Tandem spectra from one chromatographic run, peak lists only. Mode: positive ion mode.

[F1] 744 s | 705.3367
{"mz": [99.012, 121.106, 131.083, 134.095, 135.101, 140.050, 154.064, 166.067, 173.030, 180.085, 185.036, 188.053, 189.057, 190.049, 219.096, 220.100, 274.150, 365.665, 372.239, 390.250, 404.220, 461.254, 468.739, 488.261, 489.235, 673.380, 683.277, 686.308, 686.819, 687.320, 687.819, 701.499, 702.495, 703.350, 703.497, 705.345],
 "y": [4, 4, 9, 26, 5, 5, 4, 6, 4, 7, 6, 100, 21, 13, 30, 5, 4, 6, 5, 7, 4, 4, 5, 5, 4, 4, 5, 4, 10, 5, 9, 8, 28, 28, 22, 37]}

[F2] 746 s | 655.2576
{"mz": [97.010, 97.064, 124.975, 134.095, 140.048, 147.078, 148.112, 153.060, 161.135, 186.035, 188.054, 189.054, 190.055, 208.079, 219.098, 220.075, 222.097, 294.152, 352.231, 358.220, 370.216, 372.237, 373.239, 374.207, 386.217, 390.246, 391.248, 437.180, 476.313, 601.288, 608.399, 641.443, 652.481, 652.547, 653.250, 653.488],
 "y": [10, 8, 7, 8, 11, 7, 7, 8, 7, 8, 73, 11, 7, 8, 10, 9, 12, 8, 8, 16, 9, 36, 7, 7, 21, 100, 37, 7, 10, 7, 7, 8, 26, 7, 9, 11]}

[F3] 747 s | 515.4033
{"mz": [107.082, 112.021, 134.097, 137.056, 143.083, 145.098, 155.075, 187.089, 187.143, 188.053, 189.099, 191.101, 193.121, 194.121, 219.094, 220.101, 233.084, 234.150, 237.108, 238.111, 239.111, 239.133, 280.146, 366.658, 460.256, 471.420, 472.250, 487.249, 496.477, 498.473, 505.252, 505.740, 513.334, 513.411, 515.406],
 "y": [3, 2, 7, 2, 3, 5, 6, 3, 2, 9, 3, 2, 62, 11, 2, 3, 3, 2, 39, 6, 4, 4, 4, 4, 4, 5, 3, 3, 2, 4, 3, 4, 4, 6, 100]}

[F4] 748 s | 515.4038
{"mz": [105.032, 134.096, 154.065, 166.071, 173.027, 175.106, 188.054, 189.060, 190.118, 193.120, 194.124, 195.133, 219.095, 236.892, 237.110, 238.115, 239.116, 305.178, 342.219, 366.719, 368.160, 375.223, 390.240, 435.269, 471.413, 483.215, 489.542, 512.429, 513.418, 515.407],
 "y": [2, 6, 2, 1, 2, 2, 2, 2, 2, 86, 7, 1, 3, 1, 65, 8, 1, 3, 2, 2, 2, 2, 2, 2, 2, 1, 2, 2, 2, 100]}

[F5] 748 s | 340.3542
{"mz": [156.131, 256.261, 338.339, 340.357],
 "y": [7, 11, 10, 100]}

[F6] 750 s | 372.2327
{"mz": [105.071, 107.083, 123.029, 125.041, 131.088, 133.100, 140.051, 146.097, 152.056, 164.050, 166.070, 167.084, 178.063, 179.077, 180.087, 206.100, 217.064, 273.148, 290.189, 298.156, 314.197, 340.222, 341.231, 342.222, 343.222, 346.848, 356.220, 357.235, 357.735, 358.731, 359.738, 372.232],
 "y": [29, 19, 27, 33, 46, 26, 35, 29, 30, 21, 38, 24, 39, 44, 20, 23, 23, 34, 24, 28, 38, 21, 25, 51, 20, 30, 51, 25, 19, 43, 33, 100]}

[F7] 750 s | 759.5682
{"mz": [107.047, 133.107, 134.095, 135.100, 135.116, 184.080, 188.051, 189.052, 219.095, 235.054, 254.285, 261.155, 338.195, 339.200, 359.224, 372.238, 388.229, 390.240, 406.221, 421.246, 423.197, 482.306, 535.320, 541.282, 543.279, 563.365, 647.444, 648.457, 725.296, 738.304, 752.252, 755.307, 756.562, 757.469, 757.549, 759.573],
 "y": [5, 4, 15, 7, 5, 6, 22, 8, 22, 5, 5, 5, 7, 5, 4, 10, 6, 5, 5, 5, 5, 4, 7, 5, 5, 5, 26, 18, 5, 5, 5, 4, 7, 5, 10, 100]}

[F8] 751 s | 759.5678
{"mz": [103.054, 112.022, 134.097, 144.102, 166.068, 168.088, 181.097, 188.053, 189.053, 219.095, 220.103, 288.105, 292.122, 301.179, 338.191, 340.124, 372.238, 373.243, 376.209, 423.197, 503.277, 506.076, 517.314, 518.310, 532.982, 535.328, 536.322, 647.453, 647.846, 648.455, 649.447, 677.368, 756.529, 756.645, 757.542, 759.572],
 "y": [5, 5, 15, 5, 11, 5, 5, 13, 5, 10, 7, 5, 5, 10, 6, 5, 14, 7, 7, 6, 5, 5, 7, 7, 5, 8, 6, 21, 5, 15, 7, 5, 7, 6, 16, 100]}

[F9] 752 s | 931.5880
{"mz": [503.244, 504.246, 505.249, 520.251, 521.254, 522.255, 547.233, 549.265, 563.269, 564.234, 565.246, 566.251, 566.286, 567.258, 567.289, 568.297, 579.260, 593.275, 594.280, 595.283, 606.249, 607.255, 608.258, 609.267, 653.298, 654.300, 655.303, 799.555, 800.556, 801.560, 843.543, 844.549, 885.551, 886.553, 887.555, 931.597],
 "y": [18, 6, 2, 3, 13, 5, 5, 2, 1, 2, 39, 18, 15, 4, 7, 2, 5, 45, 20, 5, 8, 34, 11, 3, 54, 20, 5, 8, 5, 2, 5, 4, 16, 10, 3, 100]}

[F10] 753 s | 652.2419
{"mz": [105.070, 180.083, 188.053, 206.037, 208.033, 219.099, 324.236, 325.140, 342.204, 360.211, 361.215, 362.205, 372.232, 373.235, 374.235, 375.238, 390.250, 391.249, 392.246, 393.246, 396.187, 398.187, 399.188, 432.161, 433.166, 434.159, 435.155, 435.184, 436.160, 437.158, 648.489, 649.440, 649.485, 650.249, 650.457, 652.250],
 "y": [13, 12, 38, 11, 12, 10, 12, 11, 11, 39, 16, 23, 11, 29, 26, 22, 16, 53, 83, 43, 35, 35, 12, 32, 31, 95, 14, 13, 28, 12, 35, 11, 11, 66, 24, 100]}

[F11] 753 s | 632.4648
{"mz": [97.012, 105.070, 134.096, 140.056, 145.096, 147.133, 169.104, 171.035, 181.095, 188.052, 208.077, 219.097, 254.108, 261.145, 305.113, 344.188, 353.129, 358.220, 359.219, 372.234, 373.241, 376.230, 386.215, 390.247, 390.294, 391.248, 414.211, 595.415, 617.258, 629.414, 629.455, 629.495, 630.269, 630.316, 630.474, 632.464],
 "y": [10, 9, 13, 10, 8, 8, 8, 7, 9, 22, 11, 43, 8, 8, 8, 7, 9, 21, 14, 37, 19, 9, 9, 100, 13, 38, 11, 8, 10, 9, 10, 9, 10, 11, 11, 25]}

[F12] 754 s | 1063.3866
{"mz": [134.093, 175.114, 218.189, 219.085, 220.097, 563.281, 566.648, 579.665, 586.294, 591.279, 623.199, 623.280, 624.295, 624.365, 712.396, 773.355, 774.366, 780.361, 809.345, 810.335, 811.359, 845.303, 846.308, 847.301, 848.313, 1006.380, 1027.415, 1028.415, 1029.416, 1030.399, 1059.633, 1059.725, 1060.673, 1060.774, 1061.683, 1063.394],
 "y": [18, 9, 9, 7, 7, 7, 10, 9, 8, 9, 10, 24, 18, 7, 9, 9, 10, 9, 18, 17, 11, 27, 37, 12, 14, 9, 9, 8, 9, 7, 7, 9, 7, 8, 8, 100]}

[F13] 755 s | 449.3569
{"mz": [140.055, 149.026, 188.058, 219.092, 375.244, 377.213, 394.239, 434.382, 446.241, 446.782, 447.291, 449.358],
 "y": [4, 7, 5, 8, 3, 5, 5, 3, 8, 4, 4, 100]}

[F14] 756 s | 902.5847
{"mz": [188.055, 203.151, 219.100, 311.290, 314.172, 331.119, 331.190, 332.117, 342.173, 349.123, 350.011, 360.176, 367.139, 388.175, 390.245, 406.188, 423.197, 483.348, 498.275, 531.248, 559.240, 563.265, 564.252, 591.258, 592.259, 607.252, 622.281, 623.285, 625.274, 729.435, 842.574, 843.602, 899.555, 899.600, 900.583, 902.592],
 "y": [10, 10, 17, 10, 12, 13, 12, 9, 12, 15, 8, 12, 10, 9, 10, 13, 10, 8, 12, 13, 12, 14, 21, 40, 24, 11, 21, 39, 9, 9, 8, 10, 12, 19, 19, 100]}

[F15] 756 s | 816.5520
{"mz": [134.096, 143.060, 161.131, 188.058, 219.091, 259.095, 260.099, 277.106, 281.104, 283.113, 287.091, 305.100, 316.153, 323.112, 324.121, 344.150, 344.199, 362.157, 379.174, 380.174, 392.164, 565.370, 586.335, 644.408, 646.487, 647.370, 648.388, 662.537, 756.536, 757.554, 759.500, 813.550, 813.607, 814.545, 814.616, 816.559],
 "y": [10, 10, 9, 10, 17, 34, 19, 10, 12, 13, 11, 40, 9, 39, 9, 10, 10, 17, 12, 10, 10, 13, 10, 12, 10, 10, 9, 9, 17, 12, 20, 11, 19, 37, 17, 100]}

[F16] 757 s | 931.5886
{"mz": [477.267, 503.242, 504.246, 505.248, 520.244, 521.254, 522.257, 547.232, 548.238, 564.234, 565.243, 566.247, 566.283, 567.284, 568.298, 579.260, 580.267, 593.276, 594.280, 595.281, 606.248, 607.254, 608.257, 609.260, 653.296, 654.300, 655.303, 799.551, 800.555, 801.551, 843.541, 844.542, 885.551, 886.556, 887.555, 931.595],
 "y": [3, 28, 6, 2, 5, 18, 6, 4, 2, 3, 66, 26, 16, 7, 2, 3, 3, 60, 28, 7, 13, 36, 15, 5, 64, 22, 6, 10, 8, 3, 7, 4, 19, 10, 3, 100]}

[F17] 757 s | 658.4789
{"mz": [97.012, 134.096, 140.052, 141.040, 147.082, 147.116, 178.067, 180.084, 185.130, 188.053, 208.077, 216.076, 273.146, 286.125, 340.209, 354.182, 358.216, 372.232, 373.245, 374.242, 386.215, 388.223, 390.246, 391.247, 392.246, 402.207, 404.226, 406.214, 406.248, 628.436, 640.300, 642.445, 642.484, 654.346, 656.461, 656.504],
 "y": [5, 6, 7, 5, 5, 6, 6, 5, 7, 11, 5, 5, 5, 5, 7, 8, 6, 10, 4, 5, 7, 8, 100, 16, 5, 7, 8, 5, 5, 5, 5, 5, 5, 5, 5, 5]}

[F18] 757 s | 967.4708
{"mz": [308.222, 458.270, 560.449, 563.133, 563.211, 587.786, 601.168, 607.252, 608.258, 611.137, 621.123, 627.156, 628.146, 629.161, 630.166, 637.133, 638.136, 639.141, 640.128, 651.282, 669.178, 670.173, 671.168, 672.166, 673.162, 686.167, 687.178, 688.178, 689.177, 690.184, 692.288, 949.453, 963.592, 963.641, 965.476, 967.479],
 "y": [8, 8, 9, 8, 8, 11, 10, 18, 8, 8, 8, 28, 8, 21, 14, 10, 8, 10, 8, 9, 44, 17, 44, 22, 9, 20, 55, 38, 59, 22, 10, 18, 8, 14, 100, 87]}

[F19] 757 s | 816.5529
{"mz": [134.094, 188.053, 215.111, 219.109, 231.105, 259.095, 260.101, 265.109, 277.110, 283.120, 287.090, 288.095, 293.172, 300.162, 305.104, 316.156, 323.112, 324.113, 362.158, 363.178, 379.176, 390.245, 391.274, 535.258, 587.358, 644.418, 645.394, 647.373, 699.490, 756.549, 757.537, 759.504, 760.509, 814.547, 814.668, 816.560],
 "y": [12, 7, 8, 8, 7, 8, 7, 11, 9, 7, 15, 14, 10, 7, 28, 6, 48, 10, 14, 8, 14, 8, 8, 7, 6, 11, 7, 7, 9, 8, 10, 15, 13, 21, 7, 100]}

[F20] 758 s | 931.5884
{"mz": [477.264, 503.244, 504.248, 520.244, 521.255, 522.259, 547.235, 548.240, 565.245, 566.250, 566.282, 567.287, 579.258, 589.249, 593.276, 594.281, 595.282, 596.279, 606.247, 607.256, 608.257, 609.262, 652.284, 653.298, 654.301, 655.303, 799.551, 800.556, 801.562, 843.537, 844.548, 845.549, 885.551, 886.556, 887.555, 931.596],
 "y": [2, 19, 5, 4, 13, 7, 5, 2, 58, 23, 19, 6, 5, 2, 62, 23, 9, 2, 14, 37, 11, 2, 2, 58, 22, 5, 10, 7, 2, 4, 3, 2, 17, 10, 2, 100]}

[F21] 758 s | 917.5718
{"mz": [480.253, 503.243, 504.249, 520.246, 521.253, 522.258, 547.230, 552.276, 553.272, 559.240, 565.244, 566.247, 577.276, 578.287, 579.260, 580.266, 581.271, 591.260, 606.244, 607.253, 608.256, 609.259, 637.304, 639.284, 640.282, 641.287, 799.545, 800.553, 843.537, 858.560, 885.553, 886.554, 913.587, 914.588, 915.601, 917.579],
 "y": [8, 10, 9, 4, 9, 3, 5, 21, 11, 3, 17, 12, 6, 3, 50, 19, 12, 12, 9, 26, 10, 3, 9, 32, 18, 4, 7, 5, 3, 4, 12, 10, 3, 7, 20, 100]}

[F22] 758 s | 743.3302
{"mz": [122.977, 124.975, 134.096, 135.100, 173.026, 178.066, 188.053, 188.947, 189.055, 190.049, 191.047, 219.094, 220.097, 259.027, 372.237, 380.316, 381.246, 473.062, 475.060, 475.114, 477.051, 559.272, 560.268, 619.294, 620.290, 723.325, 724.333, 725.329, 726.331, 727.320, 739.615, 740.310, 740.637, 741.331, 741.619, 743.339],
 "y": [4, 9, 16, 10, 5, 3, 100, 4, 10, 9, 3, 31, 6, 3, 3, 6, 4, 5, 13, 3, 4, 9, 5, 19, 8, 12, 4, 13, 6, 9, 4, 4, 4, 14, 8, 19]}

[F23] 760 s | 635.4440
{"mz": [105.068, 109.099, 134.094, 140.049, 149.095, 180.079, 188.050, 189.049, 219.094, 232.081, 233.112, 292.143, 297.171, 353.238, 358.221, 372.244, 376.228, 377.236, 378.223, 386.221, 390.247, 391.246, 392.252, 393.194, 409.185, 411.201, 412.194, 465.244, 521.311, 523.322, 524.325, 617.282, 621.244, 632.461, 633.434, 635.448],
 "y": [6, 7, 12, 6, 5, 7, 37, 6, 18, 5, 6, 8, 6, 8, 9, 6, 18, 7, 6, 7, 43, 17, 8, 10, 8, 7, 6, 5, 10, 12, 6, 6, 5, 15, 30, 100]}

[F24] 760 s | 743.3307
{"mz": [81.888, 122.976, 124.974, 134.096, 179.086, 180.088, 188.052, 189.054, 219.095, 340.209, 358.212, 372.237, 380.323, 394.219, 415.251, 473.057, 475.062, 476.058, 525.248, 559.269, 560.272, 587.255, 588.269, 619.290, 620.292, 621.291, 723.333, 724.335, 725.322, 739.303, 740.311, 740.563, 740.648, 741.308, 741.616, 743.341],
 "y": [6, 8, 12, 22, 8, 7, 100, 20, 33, 7, 7, 9, 9, 6, 6, 10, 10, 6, 7, 28, 21, 9, 10, 51, 23, 12, 15, 8, 19, 6, 10, 8, 11, 16, 6, 18]}

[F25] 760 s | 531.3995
{"mz": [105.001, 106.075, 131.089, 134.097, 135.099, 140.055, 147.114, 148.146, 152.056, 185.121, 188.054, 191.103, 192.109, 200.054, 209.119, 219.095, 220.104, 228.090, 237.127, 253.105, 254.103, 265.140, 273.194, 276.151, 291.205, 345.208, 346.205, 363.201, 499.453, 511.490, 516.526, 528.403, 529.334, 529.379, 529.458, 531.403],
 "y": [16, 5, 7, 26, 5, 9, 8, 6, 11, 6, 27, 27, 7, 7, 17, 25, 5, 6, 15, 8, 19, 10, 17, 8, 16, 31, 7, 6, 6, 6, 7, 8, 6, 12, 6, 100]}

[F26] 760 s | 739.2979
{"mz": [134.097, 137.067, 150.093, 188.052, 189.054, 190.051, 199.152, 219.096, 283.060, 333.294, 356.211, 372.235, 380.314, 381.252, 382.256, 392.271, 408.840, 459.240, 473.064, 474.382, 513.219, 559.268, 560.268, 561.269, 563.356, 587.260, 601.535, 619.291, 620.296, 723.334, 725.324, 735.498, 736.505, 737.303, 737.482, 739.303],
 "y": [15, 7, 5, 100, 14, 4, 4, 24, 5, 5, 5, 5, 6, 6, 6, 5, 4, 7, 6, 4, 5, 19, 8, 6, 5, 7, 5, 50, 20, 9, 5, 11, 12, 23, 5, 24]}

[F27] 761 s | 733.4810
{"mz": [105.069, 150.064, 188.053, 207.100, 217.087, 219.098, 219.125, 233.080, 235.094, 236.101, 249.117, 251.090, 261.077, 279.084, 280.086, 294.151, 295.011, 297.095, 353.156, 390.247, 391.261, 449.217, 494.350, 561.338, 617.409, 618.402, 621.361, 622.372, 623.359, 673.466, 674.466, 729.323, 729.512, 730.522, 731.523, 733.485],
 "y": [3, 3, 6, 6, 4, 5, 3, 5, 8, 4, 3, 4, 4, 21, 7, 3, 3, 5, 3, 7, 3, 4, 3, 14, 4, 4, 4, 3, 3, 14, 9, 3, 3, 6, 4, 100]}

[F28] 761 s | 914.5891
{"mz": [321.129, 372.184, 394.179, 400.177, 480.250, 503.242, 504.244, 521.251, 547.236, 552.270, 553.271, 565.243, 566.246, 577.273, 579.259, 580.262, 581.267, 591.256, 592.251, 606.244, 607.253, 608.258, 637.301, 638.287, 639.275, 640.283, 641.280, 799.548, 800.549, 854.575, 855.582, 857.575, 885.551, 886.550, 887.554, 914.597],
 "y": [8, 8, 8, 15, 18, 32, 15, 14, 17, 48, 8, 31, 22, 11, 100, 44, 8, 11, 8, 21, 52, 17, 11, 9, 77, 36, 10, 20, 9, 17, 9, 9, 30, 18, 8, 71]}

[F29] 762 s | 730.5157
{"mz": [134.096, 149.059, 166.065, 179.073, 180.076, 188.054, 189.094, 207.101, 215.058, 217.086, 219.093, 233.079, 235.098, 249.108, 251.093, 261.076, 279.085, 281.025, 297.096, 353.159, 372.231, 390.243, 391.249, 505.262, 540.351, 561.337, 562.335, 621.359, 622.378, 667.530, 673.464, 674.470, 727.349, 727.507, 728.501, 730.516],
 "y": [13, 10, 12, 13, 14, 18, 19, 35, 13, 23, 20, 25, 17, 12, 23, 27, 100, 13, 32, 28, 17, 27, 18, 21, 11, 20, 18, 20, 14, 15, 56, 44, 15, 11, 28, 80]}

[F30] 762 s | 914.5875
{"mz": [379.185, 480.252, 503.244, 505.246, 520.246, 521.251, 547.232, 551.259, 552.271, 553.277, 565.247, 566.241, 579.261, 580.261, 590.235, 591.263, 606.248, 607.254, 608.263, 621.259, 639.279, 640.278, 743.459, 799.553, 801.560, 843.548, 854.577, 855.564, 856.591, 857.585, 858.554, 885.556, 886.547, 910.643, 912.601, 914.590],
 "y": [7, 12, 14, 7, 9, 11, 8, 8, 25, 14, 33, 11, 73, 32, 6, 10, 19, 40, 15, 7, 71, 30, 9, 20, 9, 9, 7, 11, 8, 11, 9, 29, 15, 7, 9, 100]}

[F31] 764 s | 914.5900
{"mz": [105.068, 360.183, 418.183, 465.225, 480.249, 503.243, 504.251, 520.241, 521.257, 547.232, 552.273, 553.273, 565.247, 566.247, 579.259, 580.264, 581.265, 606.249, 607.258, 608.253, 637.298, 639.281, 640.283, 799.548, 800.551, 843.537, 854.567, 855.588, 856.589, 857.545, 885.547, 886.554, 887.567, 910.619, 911.600, 914.592],
 "y": [9, 9, 10, 10, 10, 28, 12, 9, 27, 13, 55, 8, 71, 17, 100, 59, 16, 33, 81, 25, 8, 82, 28, 25, 13, 10, 8, 10, 8, 10, 28, 18, 13, 9, 8, 60]}

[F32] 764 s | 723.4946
{"mz": [134.095, 144.088, 146.114, 160.036, 166.066, 168.062, 178.074, 180.080, 188.051, 207.101, 235.032, 241.083, 311.257, 358.211, 372.236, 374.239, 384.686, 390.240, 391.243, 392.870, 423.087, 442.189, 459.089, 469.278, 495.295, 545.275, 550.255, 553.391, 595.409, 682.850, 685.443, 697.805, 705.333, 720.498, 721.480, 723.503],
 "y": [6, 8, 10, 8, 7, 8, 10, 14, 19, 11, 10, 18, 8, 9, 9, 9, 7, 7, 7, 9, 7, 12, 7, 15, 15, 6, 7, 12, 8, 8, 7, 7, 9, 9, 14, 100]}

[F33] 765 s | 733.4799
{"mz": [187.074, 188.055, 193.085, 207.102, 215.067, 233.082, 235.093, 237.073, 239.090, 251.091, 252.093, 261.075, 261.105, 261.142, 269.101, 279.085, 280.089, 289.143, 293.169, 297.098, 353.160, 372.229, 390.250, 449.212, 505.276, 561.333, 562.338, 621.366, 622.366, 673.466, 674.463, 675.472, 730.341, 730.515, 731.526, 733.484],
 "y": [6, 5, 5, 6, 5, 21, 6, 5, 6, 15, 4, 11, 6, 4, 5, 49, 7, 6, 5, 14, 7, 6, 7, 6, 4, 13, 4, 7, 5, 29, 11, 5, 6, 13, 11, 100]}

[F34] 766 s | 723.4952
{"mz": [134.093, 151.113, 166.068, 180.081, 188.051, 189.055, 201.124, 219.101, 220.115, 237.223, 241.073, 271.016, 276.218, 298.162, 311.258, 373.242, 380.224, 390.250, 391.249, 423.088, 438.269, 461.023, 469.279, 486.411, 495.290, 496.295, 598.489, 616.383, 651.495, 685.438, 702.328, 719.502, 720.486, 720.841, 721.471, 723.499],
 "y": [8, 10, 9, 8, 19, 10, 7, 8, 10, 9, 8, 10, 6, 7, 21, 8, 6, 7, 8, 7, 7, 8, 8, 7, 11, 7, 6, 7, 7, 7, 7, 7, 11, 7, 6, 100]}

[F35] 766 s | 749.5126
{"mz": [119.082, 127.037, 129.051, 134.098, 145.105, 167.145, 181.088, 217.103, 219.215, 220.102, 234.107, 243.082, 308.260, 311.257, 312.263, 372.237, 390.253, 391.254, 446.329, 482.255, 482.303, 495.290, 495.353, 496.295, 521.391, 564.310, 573.142, 689.520, 709.373, 710.388, 712.377, 745.748, 746.484, 746.748, 747.497, 749.517],
 "y": [3, 3, 3, 7, 3, 3, 4, 3, 3, 3, 3, 3, 3, 5, 3, 4, 4, 4, 3, 4, 3, 32, 3, 9, 3, 3, 3, 4, 10, 7, 4, 5, 4, 3, 11, 100]}

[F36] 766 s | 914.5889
{"mz": [378.189, 418.184, 480.249, 503.242, 504.248, 520.248, 521.254, 547.228, 548.233, 551.264, 552.270, 553.277, 565.243, 566.245, 577.275, 579.260, 580.264, 581.264, 591.259, 606.246, 607.253, 608.258, 637.287, 639.280, 640.284, 641.286, 799.547, 800.557, 843.539, 856.582, 858.566, 885.544, 886.548, 887.550, 911.627, 914.596],
 "y": [8, 7, 11, 22, 10, 11, 21, 9, 7, 9, 41, 12, 39, 18, 8, 100, 61, 7, 10, 22, 60, 29, 6, 66, 32, 8, 16, 11, 9, 7, 10, 25, 23, 8, 6, 30]}

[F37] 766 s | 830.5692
{"mz": [128.106, 134.096, 203.107, 219.094, 223.154, 235.096, 249.111, 277.104, 288.159, 295.113, 302.170, 305.174, 328.155, 330.174, 332.145, 334.164, 335.191, 374.159, 388.227, 406.186, 656.409, 657.419, 658.430, 659.440, 716.427, 717.455, 718.453, 719.464, 749.519, 768.537, 769.549, 770.547, 783.446, 826.771, 828.560, 830.573],
 "y": [5, 6, 6, 7, 5, 5, 8, 9, 9, 12, 7, 5, 9, 6, 8, 14, 5, 14, 5, 6, 9, 5, 12, 7, 8, 7, 6, 6, 6, 15, 6, 17, 5, 6, 100, 86]}

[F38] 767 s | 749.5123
{"mz": [135.116, 152.051, 158.094, 161.134, 181.098, 188.049, 219.090, 219.207, 223.097, 237.217, 272.197, 307.235, 311.258, 312.265, 313.261, 372.237, 381.158, 436.028, 473.313, 485.572, 492.503, 495.292, 496.290, 497.302, 548.478, 636.395, 693.358, 709.380, 710.381, 711.383, 712.392, 745.478, 746.297, 746.499, 747.503, 749.516],
 "y": [2, 2, 2, 2, 2, 2, 2, 2, 3, 3, 2, 2, 4, 2, 2, 2, 2, 2, 2, 2, 2, 27, 5, 3, 2, 2, 2, 10, 7, 3, 4, 3, 3, 4, 9, 100]}

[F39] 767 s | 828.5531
{"mz": [118.126, 134.096, 167.077, 188.054, 219.098, 259.097, 260.166, 261.155, 277.106, 284.159, 288.163, 295.122, 302.175, 306.170, 311.259, 312.256, 316.149, 329.155, 333.158, 334.162, 335.166, 374.160, 375.242, 377.232, 392.172, 656.414, 656.465, 658.424, 716.426, 718.448, 768.536, 770.553, 773.551, 825.572, 826.596, 828.559],
 "y": [6, 8, 6, 5, 7, 5, 6, 5, 5, 5, 5, 10, 6, 5, 12, 5, 5, 7, 7, 18, 8, 10, 5, 6, 5, 10, 7, 8, 7, 5, 18, 11, 5, 10, 6, 100]}

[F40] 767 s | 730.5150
{"mz": [105.068, 134.094, 161.091, 180.083, 187.073, 188.050, 207.098, 215.070, 219.095, 233.078, 251.092, 261.076, 261.117, 279.086, 280.091, 281.094, 289.135, 294.136, 297.096, 298.097, 311.255, 361.234, 390.246, 392.272, 417.287, 477.317, 480.116, 561.339, 621.369, 651.488, 673.467, 674.470, 727.530, 728.510, 728.619, 730.521],
 "y": [17, 12, 9, 9, 12, 13, 9, 24, 11, 36, 30, 32, 13, 100, 12, 10, 10, 10, 22, 15, 15, 9, 10, 17, 20, 21, 9, 30, 11, 11, 26, 11, 19, 51, 14, 69]}

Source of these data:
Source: Cyanobacteria
Instrument: maXis
Study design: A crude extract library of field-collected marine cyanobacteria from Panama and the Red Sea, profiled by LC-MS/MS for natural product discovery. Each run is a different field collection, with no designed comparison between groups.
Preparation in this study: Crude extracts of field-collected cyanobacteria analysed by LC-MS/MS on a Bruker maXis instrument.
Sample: method: maXis LC-MS/MS; material: field-collected marine cyanobacteria crude extract
Dataset: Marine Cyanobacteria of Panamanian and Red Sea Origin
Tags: cyanobacteria
